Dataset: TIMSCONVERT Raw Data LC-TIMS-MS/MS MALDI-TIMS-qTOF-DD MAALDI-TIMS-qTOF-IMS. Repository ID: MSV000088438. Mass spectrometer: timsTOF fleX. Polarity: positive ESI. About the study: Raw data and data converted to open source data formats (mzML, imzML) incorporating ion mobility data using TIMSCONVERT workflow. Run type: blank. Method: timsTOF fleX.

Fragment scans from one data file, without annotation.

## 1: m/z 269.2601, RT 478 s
productMz: [186.217, 186.224, 102.869]
relInt: [1.00, 0.39, 0.07]

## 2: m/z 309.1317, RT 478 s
productMz: [309.135, 309.133, 309.130, 136.937, 186.832, 206.887, 244.015, 264.127, 248.975, 186.828, 129.072, 184.831, 194.910, 275.118, 197.986, 163.108, 222.962]
relInt: [1.00, 0.60, 0.43, 0.13, 0.11, 0.10, 0.09, 0.09, 0.09, 0.09, 0.08, 0.08, 0.08, 0.05, 0.04, 0.02, 0.02]

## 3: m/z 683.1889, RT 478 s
productMz: [133.087, 394.779, 478.105, 131.091, 330.204, 109.076, 113.015, 102.069, 363.242, 133.089, 121.066, 599.889, 183.099, 358.248, 647.173, 402.274, 255.869, 440.245, 318.206, 573.347, 639.381, 664.913]
relInt: [1.00, 0.55, 0.53, 0.50, 0.42, 0.41, 0.40, 0.40, 0.37, 0.33, 0.33, 0.33, 0.31, 0.30, 0.30, 0.29, 0.25, 0.24, 0.22, 0.18, 0.18, 0.17]

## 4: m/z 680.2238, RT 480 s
productMz: [133.087, 102.069, 235.821, 379.984, 432.284, 133.091, 289.186, 109.078, 309.205, 235.156, 221.142, 110.036, 127.077, 653.827, 408.778, 573.866, 370.245, 492.226, 113.060, 455.295, 295.853, 654.571]
relInt: [1.00, 0.43, 0.42, 0.42, 0.40, 0.39, 0.37, 0.36, 0.35, 0.34, 0.33, 0.32, 0.29, 0.26, 0.26, 0.23, 0.21, 0.21, 0.20, 0.20, 0.04, 0.04]

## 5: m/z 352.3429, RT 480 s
productMz: [311.315, 311.312, 99.062, 329.329, 329.326, 352.338, 141.115, 311.318, 97.051, 97.102, 115.094, 312.317, 330.328, 330.325, 312.314, 311.306, 329.335, 329.323, 101.079, 314.832]
relInt: [1.00, 0.47, 0.46, 0.39, 0.30, 0.30, 0.30, 0.28, 0.28, 0.25, 0.24, 0.23, 0.23, 0.22, 0.18, 0.14, 0.13, 0.09, 0.08, 0.04]

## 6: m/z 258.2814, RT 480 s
productMz: [258.284, 258.281, 258.279, 258.286, 258.319, 257.271, 257.261]
relInt: [1.00, 0.84, 0.36, 0.24, 0.19, 0.16, 0.13]

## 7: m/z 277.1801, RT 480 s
productMz: [221.121, 221.119, 165.054, 277.182, 95.051, 193.127, 221.114, 221.126, 111.044, 105.072, 221.123, 107.059, 222.118, 160.087, 137.067, 137.061, 222.125, 165.056, 179.112, 96.054, 135.083, 95.048]
relInt: [1.00, 0.90, 0.51, 0.46, 0.41, 0.24, 0.22, 0.20, 0.19, 0.19, 0.18, 0.17, 0.15, 0.14, 0.13, 0.13, 0.13, 0.13, 0.12, 0.12, 0.11, 0.11]

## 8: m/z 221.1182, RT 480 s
productMz: [221.119, 221.121, 193.123, 151.113, 137.061, 193.127, 165.056, 187.113, 151.117, 151.119, 175.118, 97.066, 109.029, 111.046, 193.125, 119.088, 119.085, 137.087, 194.046, 115.058, 175.116, 193.118]
relInt: [1.00, 0.92, 0.49, 0.37, 0.31, 0.28, 0.25, 0.25, 0.24, 0.24, 0.23, 0.23, 0.22, 0.20, 0.20, 0.19, 0.16, 0.16, 0.16, 0.15, 0.13, 0.13]

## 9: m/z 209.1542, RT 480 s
productMz: [209.157, 209.153, 110.100, 179.108, 104.064, 112.121, 147.082, 108.083, 154.133, 120.091, 149.100, 137.063, 127.114, 109.067, 123.046, 97.034, 149.061, 137.059, 209.155, 112.051, 134.110, 109.078]
relInt: [1.00, 0.43, 0.30, 0.27, 0.26, 0.23, 0.21, 0.20, 0.20, 0.19, 0.18, 0.18, 0.17, 0.17, 0.16, 0.16, 0.16, 0.15, 0.15, 0.14, 0.14, 0.08]

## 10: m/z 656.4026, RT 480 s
productMz: [105.072, 279.188, 484.306, 344.237, 133.087, 381.982, 479.706, 642.398, 419.008, 124.082, 434.191, 656.408, 199.102, 649.914, 316.868, 103.076, 640.381, 656.412, 177.115, 175.095, 497.203, 467.282]
relInt: [1.00, 0.50, 0.43, 0.42, 0.41, 0.40, 0.40, 0.40, 0.38, 0.37, 0.36, 0.35, 0.33, 0.30, 0.29, 0.28, 0.25, 0.23, 0.22, 0.22, 0.22, 0.19]

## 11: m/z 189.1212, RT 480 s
productMz: [117.071, 156.097, 142.068, 119.090, 141.072, 157.098, 145.103, 105.070, 128.062, 143.089, 115.055, 119.087, 109.100, 119.071, 155.088, 119.088, 133.094, 129.072, 135.942, 103.058, 128.064, 145.071]
relInt: [1.00, 0.79, 0.71, 0.70, 0.66, 0.62, 0.61, 0.60, 0.59, 0.55, 0.53, 0.53, 0.53, 0.52, 0.49, 0.48, 0.45, 0.44, 0.44, 0.43, 0.41, 0.38]

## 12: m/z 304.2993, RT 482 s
productMz: [304.303, 304.301, 212.242]
relInt: [1.00, 0.39, 0.19]

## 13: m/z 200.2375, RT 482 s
productMz: [200.241, 200.238, 116.142, 116.146, 116.147, 116.149]
relInt: [1.00, 0.19, 0.04, 0.04, 0.02, 0.02]

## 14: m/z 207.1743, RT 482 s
productMz: [207.176, 207.178, 109.103, 110.072, 95.088, 97.065, 109.095, 109.104, 111.124, 151.113, 133.102, 133.105, 137.135, 207.174, 107.085, 95.085, 105.070, 108.057, 122.071, 149.132, 109.133]
relInt: [1.00, 0.45, 0.42, 0.30, 0.23, 0.22, 0.22, 0.21, 0.18, 0.18, 0.17, 0.16, 0.16, 0.16, 0.15, 0.15, 0.15, 0.15, 0.11, 0.09, 0.03]

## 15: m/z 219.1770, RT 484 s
productMz: [219.177, 219.180, 219.175, 105.070, 107.082, 95.088, 177.132, 135.043, 165.058, 159.077, 97.065, 124.122, 137.133, 205.086, 123.116, 177.094, 159.119, 161.135, 107.089, 193.123, 121.061, 142.079]
relInt: [1.00, 0.51, 0.44, 0.24, 0.19, 0.16, 0.15, 0.14, 0.13, 0.13, 0.13, 0.13, 0.13, 0.13, 0.13, 0.13, 0.12, 0.12, 0.12, 0.12, 0.11, 0.11]

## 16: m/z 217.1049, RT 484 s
productMz: [217.105, 217.107, 116.934, 111.046, 148.938, 134.946, 123.959, 133.932, 155.072, 132.947]
relInt: [1.00, 0.76, 0.26, 0.10, 0.10, 0.08, 0.08, 0.08, 0.06, 0.06]

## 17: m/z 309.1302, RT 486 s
productMz: [309.133, 309.130, 150.894, 227.952, 184.994, 256.142, 157.035, 98.983]
relInt: [1.00, 0.23, 0.20, 0.14, 0.13, 0.13, 0.12, 0.03]

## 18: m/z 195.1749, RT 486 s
productMz: [125.098, 195.177, 125.094, 111.081, 126.102, 195.173, 195.175, 164.928, 95.084, 107.085, 95.087, 95.053, 125.107, 107.051, 126.100, 125.096, 138.107, 123.082, 125.102, 125.135, 145.111, 115.114]
relInt: [1.00, 0.78, 0.77, 0.54, 0.47, 0.43, 0.43, 0.32, 0.28, 0.25, 0.25, 0.24, 0.23, 0.21, 0.21, 0.20, 0.20, 0.18, 0.17, 0.17, 0.17, 0.10]

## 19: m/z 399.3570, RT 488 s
productMz: [296.296, 296.299, 297.298, 297.304, 297.301, 399.360, 399.354]
relInt: [1.00, 0.65, 0.11, 0.06, 0.06, 0.04, 0.03]

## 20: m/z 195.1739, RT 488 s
productMz: [195.177, 195.175, 95.050, 97.066, 106.041, 125.098, 107.089, 95.051, 125.094, 99.082, 184.784]
relInt: [1.00, 0.37, 0.33, 0.22, 0.22, 0.21, 0.20, 0.14, 0.11, 0.08, 0.03]

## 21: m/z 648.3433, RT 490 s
productMz: [335.168, 335.173, 353.181, 336.175, 337.164, 336.155, 335.197, 354.183]
relInt: [1.00, 0.55, 0.21, 0.20, 0.15, 0.11, 0.08, 0.07]

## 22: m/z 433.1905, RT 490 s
productMz: [351.135, 410.169, 369.142, 411.175, 369.148, 394.176, 410.163, 352.128, 392.149, 428.190, 393.151, 387.155, 392.155, 392.158, 393.163, 394.151, 258.993, 352.131, 410.173, 387.158, 388.156, 407.170]
relInt: [1.00, 0.48, 0.37, 0.27, 0.26, 0.21, 0.21, 0.18, 0.15, 0.15, 0.15, 0.14, 0.14, 0.13, 0.13, 0.13, 0.13, 0.13, 0.13, 0.12, 0.12, 0.11]

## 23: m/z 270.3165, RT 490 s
productMz: [270.319, 270.317, 102.127, 186.224, 186.222, 227.859]
relInt: [1.00, 0.38, 0.02, 0.02, 0.01, 0.01]

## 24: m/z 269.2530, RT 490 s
productMz: [186.224, 186.226, 186.222, 184.204, 114.133, 186.228, 95.087, 100.112, 100.115, 121.104, 114.128, 269.250, 186.219, 139.149, 227.258, 105.072, 186.178]
relInt: [1.00, 0.89, 0.53, 0.41, 0.34, 0.32, 0.31, 0.28, 0.27, 0.26, 0.25, 0.24, 0.22, 0.21, 0.19, 0.08, 0.03]

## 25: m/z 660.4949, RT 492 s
productMz: [660.491, 660.499, 153.089, 625.425, 660.495, 597.399, 98.920, 585.011, 644.454, 543.037, 623.036, 227.201, 564.369, 587.950, 133.089, 615.098, 331.196, 643.472, 530.003, 660.503, 621.984, 580.026]
relInt: [1.00, 0.90, 0.35, 0.35, 0.31, 0.28, 0.26, 0.26, 0.26, 0.25, 0.25, 0.24, 0.24, 0.24, 0.24, 0.22, 0.22, 0.21, 0.21, 0.21, 0.20, 0.18]

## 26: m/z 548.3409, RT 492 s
productMz: [125.100, 513.307, 415.235, 171.105, 343.209, 397.231, 513.318, 513.289, 125.109, 344.217, 514.318, 97.105, 227.130, 99.082, 173.116, 415.248, 490.044, 107.089, 98.108, 329.194, 357.148, 443.270]
relInt: [1.00, 0.55, 0.51, 0.45, 0.41, 0.41, 0.35, 0.35, 0.33, 0.31, 0.29, 0.28, 0.27, 0.26, 0.23, 0.21, 0.21, 0.19, 0.18, 0.18, 0.18, 0.17]

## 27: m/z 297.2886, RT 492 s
productMz: [257.152, 257.155, 257.150, 257.157, 258.159, 95.084, 257.213, 297.290, 125.132, 257.249, 111.118, 297.293, 297.287, 168.140, 258.157, 254.284]
relInt: [1.00, 0.95, 0.39, 0.36, 0.28, 0.25, 0.25, 0.24, 0.21, 0.18, 0.17, 0.15, 0.14, 0.13, 0.12, 0.11]

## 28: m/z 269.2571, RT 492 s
productMz: [186.224, 186.226, 186.222, 111.116, 185.212, 102.128]
relInt: [1.00, 0.67, 0.37, 0.37, 0.21, 0.20]

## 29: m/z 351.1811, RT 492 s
productMz: [351.177, 351.180, 351.182, 107.087, 312.093, 96.052, 138.066, 295.226, 181.052, 273.846, 351.185, 105.072, 119.087, 292.036, 115.075, 332.108, 326.905, 103.058, 247.171, 329.128, 279.141, 310.738]
relInt: [1.00, 0.65, 0.33, 0.32, 0.32, 0.30, 0.29, 0.27, 0.25, 0.25, 0.25, 0.24, 0.23, 0.21, 0.21, 0.19, 0.19, 0.18, 0.18, 0.18, 0.17, 0.17]

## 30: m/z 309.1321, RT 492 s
productMz: [309.133, 309.135, 139.987, 244.920, 186.826, 248.788, 95.051, 171.037, 245.870, 144.049, 246.952, 205.159, 226.820, 125.026, 165.094, 157.088, 98.975, 245.160, 250.033, 212.123]
relInt: [1.00, 0.50, 0.11, 0.09, 0.08, 0.07, 0.07, 0.07, 0.07, 0.07, 0.06, 0.06, 0.06, 0.05, 0.05, 0.05, 0.03, 0.03, 0.01, 0.01]

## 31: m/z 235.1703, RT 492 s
productMz: [235.173, 235.171, 179.110, 179.112, 179.108, 107.053, 163.078, 179.114, 108.054, 95.050, 95.051, 105.070, 179.106, 180.112, 180.116, 165.169, 107.051, 124.049, 115.057, 219.137, 180.109, 107.080]
relInt: [1.00, 0.71, 0.15, 0.12, 0.11, 0.06, 0.04, 0.04, 0.03, 0.03, 0.02, 0.02, 0.02, 0.02, 0.02, 0.02, 0.02, 0.02, 0.01, 0.01, 0.01, 0.01]

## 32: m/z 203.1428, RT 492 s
productMz: [203.145, 185.136, 155.088, 170.111, 141.072, 115.055, 145.067, 117.072, 128.064, 119.088, 153.072, 129.072, 157.104, 105.072, 156.092, 127.057, 131.087, 169.104, 173.100, 154.078, 142.079, 186.140]
relInt: [1.00, 0.45, 0.42, 0.30, 0.17, 0.15, 0.15, 0.14, 0.10, 0.10, 0.09, 0.08, 0.07, 0.07, 0.05, 0.05, 0.05, 0.04, 0.04, 0.04, 0.04, 0.04]

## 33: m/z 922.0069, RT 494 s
productMz: [922.011, 910.245, 867.152, 848.169, 133.092, 849.389, 920.007, 833.341, 760.463]
relInt: [1.00, 0.18, 0.16, 0.13, 0.12, 0.12, 0.07, 0.06, 0.05]

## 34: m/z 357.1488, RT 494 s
productMz: [357.151, 357.148, 357.145, 357.154, 313.189, 315.180, 185.022, 162.010, 315.194, 259.262, 333.195, 296.179, 106.074, 333.189, 315.186]
relInt: [1.00, 0.78, 0.46, 0.37, 0.10, 0.08, 0.08, 0.07, 0.06, 0.05, 0.05, 0.05, 0.05, 0.04, 0.02]

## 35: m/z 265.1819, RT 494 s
productMz: [265.181, 265.184, 265.179, 209.121, 153.058, 157.102, 209.118, 191.110, 161.135, 181.125, 169.135, 163.117, 235.132, 177.165, 210.125, 235.135, 219.177, 133.102, 223.151, 206.165, 147.080, 167.088]
relInt: [1.00, 0.91, 0.49, 0.48, 0.30, 0.21, 0.19, 0.17, 0.17, 0.14, 0.14, 0.14, 0.13, 0.13, 0.13, 0.13, 0.13, 0.12, 0.12, 0.12, 0.11, 0.11]

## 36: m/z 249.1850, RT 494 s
productMz: [249.187, 193.123, 193.125, 209.139, 105.070, 193.127, 194.130]
relInt: [1.00, 0.59, 0.26, 0.14, 0.12, 0.12, 0.10]

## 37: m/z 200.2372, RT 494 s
productMz: [200.241, 200.238, 116.147, 116.146, 116.144, 117.149, 116.142]
relInt: [1.00, 0.56, 0.13, 0.11, 0.05, 0.04, 0.04]

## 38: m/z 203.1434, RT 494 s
productMz: [203.145, 185.134, 155.088, 170.111, 141.072, 117.072, 115.055, 128.064, 145.065, 129.072, 154.080, 157.104, 153.072, 156.094, 131.087, 103.055, 127.055, 186.138, 159.083, 142.079, 169.108, 105.074]
relInt: [1.00, 0.59, 0.49, 0.30, 0.18, 0.16, 0.13, 0.12, 0.12, 0.09, 0.08, 0.08, 0.07, 0.07, 0.07, 0.06, 0.06, 0.06, 0.05, 0.05, 0.05, 0.04]

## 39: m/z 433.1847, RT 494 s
productMz: [351.132, 369.142, 351.138, 410.173, 351.126, 351.135, 369.148, 376.183, 404.181, 351.123, 245.987, 352.140, 352.143, 369.127, 370.148, 328.226, 411.172, 352.137, 122.061, 387.151, 356.157, 394.195]
relInt: [1.00, 0.69, 0.42, 0.41, 0.37, 0.32, 0.32, 0.30, 0.30, 0.30, 0.29, 0.29, 0.27, 0.27, 0.27, 0.24, 0.24, 0.23, 0.22, 0.21, 0.21, 0.20]

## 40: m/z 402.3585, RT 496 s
productMz: [402.360, 283.264, 284.267, 296.296, 97.102, 284.278, 298.307, 283.341]
relInt: [1.00, 0.44, 0.15, 0.08, 0.08, 0.07, 0.06, 0.02]

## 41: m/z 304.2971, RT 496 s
productMz: [304.301, 304.298, 212.238, 213.245, 212.242, 212.194]
relInt: [1.00, 0.40, 0.14, 0.07, 0.07, 0.01]

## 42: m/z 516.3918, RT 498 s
productMz: [516.391, 104.109, 516.398, 104.110, 104.107, 516.395, 516.387, 178.109, 105.112, 351.132, 105.111, 110.107, 105.106, 392.164, 104.115, 442.203, 222.981, 477.238, 105.109, 132.104, 455.069, 132.103]
relInt: [1.00, 0.69, 0.54, 0.51, 0.49, 0.40, 0.20, 0.12, 0.12, 0.11, 0.10, 0.10, 0.10, 0.09, 0.09, 0.09, 0.08, 0.08, 0.08, 0.08, 0.08, 0.07]

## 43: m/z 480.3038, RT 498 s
productMz: [339.291, 339.294, 339.288, 339.297, 95.087, 339.303, 340.288, 139.113, 330.213, 171.105, 135.122, 97.104, 96.091, 392.133, 340.293, 109.103, 121.104, 457.158, 463.417, 309.302, 427.183, 462.298]
relInt: [1.00, 0.94, 0.36, 0.32, 0.15, 0.14, 0.10, 0.07, 0.07, 0.07, 0.07, 0.07, 0.07, 0.06, 0.06, 0.06, 0.06, 0.06, 0.06, 0.05, 0.05, 0.05]

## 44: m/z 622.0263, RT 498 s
productMz: [622.031, 622.027, 622.023, 622.035, 560.685, 168.005, 432.658, 105.989, 125.996, 434.722, 271.068, 123.016, 541.543, 558.013, 108.051]
relInt: [1.00, 0.83, 0.48, 0.33, 0.08, 0.07, 0.07, 0.07, 0.05, 0.04, 0.04, 0.03, 0.02, 0.02, 0.02]

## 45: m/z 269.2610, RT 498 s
productMz: [186.224, 114.130, 186.228, 184.202, 186.222, 100.112, 269.260, 229.159, 186.226]
relInt: [1.00, 0.87, 0.59, 0.57, 0.54, 0.39, 0.38, 0.37, 0.32]

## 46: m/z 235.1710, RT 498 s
productMz: [235.171, 235.169, 235.173, 123.117, 133.105, 179.110, 110.067, 179.112, 119.997]
relInt: [1.00, 0.39, 0.32, 0.12, 0.10, 0.10, 0.10, 0.08, 0.03]

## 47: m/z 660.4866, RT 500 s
productMz: [660.491, 660.495, 660.487, 660.483, 133.091, 643.468, 643.440, 555.060, 604.911, 273.245, 584.988, 643.472, 579.075, 643.460, 644.466, 177.119, 532.104, 581.325, 643.476, 644.470, 606.389, 411.294]
relInt: [1.00, 0.97, 0.42, 0.20, 0.12, 0.11, 0.10, 0.10, 0.10, 0.08, 0.08, 0.07, 0.07, 0.07, 0.07, 0.06, 0.06, 0.06, 0.05, 0.05, 0.05, 0.05]

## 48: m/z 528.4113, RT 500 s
productMz: [528.415, 511.387, 133.087, 371.231, 512.391, 372.233, 221.144, 371.219, 317.262, 177.115, 97.104, 131.075, 273.247, 513.386, 353.223, 343.218, 514.418]
relInt: [1.00, 0.58, 0.40, 0.30, 0.23, 0.13, 0.13, 0.12, 0.10, 0.09, 0.09, 0.08, 0.08, 0.07, 0.07, 0.05, 0.03]

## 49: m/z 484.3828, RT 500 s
productMz: [327.205, 467.358, 467.364, 133.089, 484.390, 484.383, 468.366, 468.359, 141.167, 221.142, 239.150, 177.113, 469.368, 328.212, 95.050, 95.085, 297.222, 283.181, 362.297, 230.227, 309.194, 273.156]
relInt: [1.00, 0.90, 0.80, 0.57, 0.55, 0.47, 0.44, 0.28, 0.22, 0.21, 0.17, 0.16, 0.14, 0.13, 0.12, 0.12, 0.12, 0.10, 0.10, 0.07, 0.07, 0.07]

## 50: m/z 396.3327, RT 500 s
productMz: [133.089, 239.152, 239.150, 379.309, 177.117, 239.155, 379.306, 118.124, 299.244, 130.159, 355.156, 141.165, 309.180, 239.147, 379.312, 258.172, 380.307, 295.193, 240.155, 348.266, 133.087, 357.151]
relInt: [1.00, 0.89, 0.67, 0.37, 0.35, 0.32, 0.21, 0.21, 0.20, 0.19, 0.18, 0.17, 0.15, 0.15, 0.15, 0.15, 0.15, 0.14, 0.13, 0.13, 0.13, 0.12]

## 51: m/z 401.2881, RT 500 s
productMz: [401.289, 401.292, 401.286, 401.283, 328.152, 337.138, 362.174, 320.129, 148.119]
relInt: [1.00, 0.47, 0.46, 0.17, 0.07, 0.06, 0.05, 0.05, 0.01]

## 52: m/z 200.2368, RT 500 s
productMz: [200.238, 200.241, 116.146, 116.142, 116.144, 116.147]
relInt: [1.00, 0.30, 0.10, 0.07, 0.02, 0.02]

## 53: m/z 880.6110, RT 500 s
productMz: [133.089, 880.620, 105.072, 105.074, 880.616, 131.073, 845.497, 742.434, 798.215]
relInt: [1.00, 0.72, 0.54, 0.48, 0.45, 0.37, 0.36, 0.25, 0.06]

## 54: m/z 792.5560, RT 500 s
productMz: [133.087, 792.559, 117.094, 131.067, 113.060, 177.113, 775.555, 744.192, 755.065, 785.293]
relInt: [1.00, 0.78, 0.69, 0.57, 0.48, 0.43, 0.38, 0.33, 0.19, 0.16]

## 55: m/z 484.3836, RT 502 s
productMz: [467.361, 484.390, 467.354, 468.363, 467.364, 117.093, 467.054, 467.358, 351.135, 468.181, 468.369, 317.271, 133.094, 468.366, 484.383, 177.115, 99.117, 368.990, 449.326, 133.087, 467.368, 459.178]
relInt: [1.00, 0.78, 0.73, 0.72, 0.49, 0.40, 0.39, 0.37, 0.36, 0.34, 0.34, 0.32, 0.31, 0.31, 0.31, 0.30, 0.27, 0.27, 0.25, 0.25, 0.24, 0.23]

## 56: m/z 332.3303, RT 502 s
productMz: [240.270]
relInt: [1.00]

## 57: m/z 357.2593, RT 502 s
productMz: [357.265, 145.012, 113.062, 187.029, 357.259, 255.960, 357.262, 317.175]
relInt: [1.00, 0.59, 0.51, 0.44, 0.43, 0.31, 0.20, 0.08]

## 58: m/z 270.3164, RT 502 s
productMz: [270.319, 270.317, 186.224]
relInt: [1.00, 0.61, 0.01]

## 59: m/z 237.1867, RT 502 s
productMz: [237.189, 237.187, 237.184, 124.054, 124.052, 137.061, 137.063, 137.059, 125.059, 137.065, 109.109, 138.064, 138.066, 107.049, 125.056, 112.051, 111.046]
relInt: [1.00, 0.89, 0.42, 0.30, 0.25, 0.21, 0.09, 0.07, 0.07, 0.07, 0.04, 0.03, 0.03, 0.03, 0.03, 0.02, 0.01]

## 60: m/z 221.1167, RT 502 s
productMz: [221.119, 165.056, 137.063, 193.125, 165.058, 95.051, 95.053, 137.065, 193.127, 221.116, 137.061, 95.087, 135.082, 115.055, 105.070, 163.076, 119.085, 119.050, 193.123, 179.110, 165.060, 109.067]
relInt: [1.00, 0.68, 0.56, 0.50, 0.48, 0.45, 0.37, 0.32, 0.30, 0.27, 0.26, 0.26, 0.25, 0.24, 0.23, 0.22, 0.21, 0.19, 0.19, 0.18, 0.17, 0.17]
